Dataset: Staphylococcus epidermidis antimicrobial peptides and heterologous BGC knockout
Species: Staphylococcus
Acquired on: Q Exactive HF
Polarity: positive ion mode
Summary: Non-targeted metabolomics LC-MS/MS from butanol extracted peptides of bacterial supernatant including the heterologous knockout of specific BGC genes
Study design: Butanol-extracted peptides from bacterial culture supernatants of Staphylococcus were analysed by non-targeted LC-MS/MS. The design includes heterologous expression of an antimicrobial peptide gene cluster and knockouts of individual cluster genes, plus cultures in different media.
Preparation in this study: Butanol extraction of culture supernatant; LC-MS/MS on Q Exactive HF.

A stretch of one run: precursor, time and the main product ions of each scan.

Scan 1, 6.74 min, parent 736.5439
(74.0970,999)
(57.0706,139)
(495.2659,103)
(551.3286,64)
(439.2023,55)
(607.3916,44)
(383.1407,44)

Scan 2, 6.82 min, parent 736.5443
(74.0971,999)
(495.2664,111)
(57.0706,106)
(439.2039,75)
(551.3256,66)
(383.1395,47)

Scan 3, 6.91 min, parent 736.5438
(74.0970,999)
(57.0705,135)
(495.2663,116)
(439.2032,87)
(551.3290,70)
(607.3904,49)
(383.1416,46)

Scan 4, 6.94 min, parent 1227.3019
(1227.3008,999)
(219.0628,173)
(219.0390,106)
(303.3319,82)
(740.5439,59)
(191.1815,54)
(267.0568,54)
(139.1235,51)

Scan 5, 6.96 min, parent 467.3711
(467.3650,999)
(219.0517,243)
(303.3163,74)
(190.9934,65)
(57.0706,64)
(128.0966,59)

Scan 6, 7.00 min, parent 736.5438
(74.0970,999)
(57.0705,132)
(495.2649,123)
(439.2044,82)
(551.3295,69)
(218.1068,59)
(383.1395,45)

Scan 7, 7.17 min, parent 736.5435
(74.0970,999)
(57.0705,134)
(495.2654,123)
(439.2045,81)
(383.1399,54)
(551.3264,51)

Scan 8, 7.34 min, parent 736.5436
(74.0970,999)
(57.0706,124)
(495.2672,111)
(439.2030,70)
(551.3255,57)
(218.1032,43)

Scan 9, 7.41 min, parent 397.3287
(397.3291,999)
(219.0552,234)
(225.0799,62)
(57.0769,53)
(64.9781,50)

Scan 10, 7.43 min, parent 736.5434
(74.0970,999)
(57.0706,118)
(495.2646,112)
(439.2050,79)
(551.3284,52)

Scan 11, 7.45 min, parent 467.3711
(467.3705,999)
(217.2283,201)
(217.2028,141)
(303.3282,104)
(226.1053,58)
(413.8732,57)
(94.9179,48)

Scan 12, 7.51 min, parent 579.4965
(579.4953,999)
(219.0684,153)
(217.0634,106)
(219.0473,97)
(303.3387,91)
(376.9962,74)
(52.0054,56)
(217.0210,56)

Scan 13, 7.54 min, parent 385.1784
(385.1783,999)
(174.0763,109)
(73.0289,109)
(303.3300,95)
(317.1333,93)
(141.0157,30)
(96.1134,27)

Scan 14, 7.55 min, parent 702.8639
(226.9514,999)
(90.9771,743)
(158.9641,653)
(362.9254,54)
(303.3323,52)

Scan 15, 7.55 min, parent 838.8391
(226.9515,999)
(90.9772,562)
(158.9641,528)
(362.9265,136)
(430.9153,48)
(294.9387,43)

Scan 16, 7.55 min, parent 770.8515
(226.9515,999)
(90.9771,679)
(158.9641,633)
(362.9264,76)
(217.1255,46)

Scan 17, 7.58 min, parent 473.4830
(254.2842,999)
(226.2527,954)
(473.4849,270)
(219.0737,121)
(303.3177,101)
(219.0494,98)
(73.0992,47)
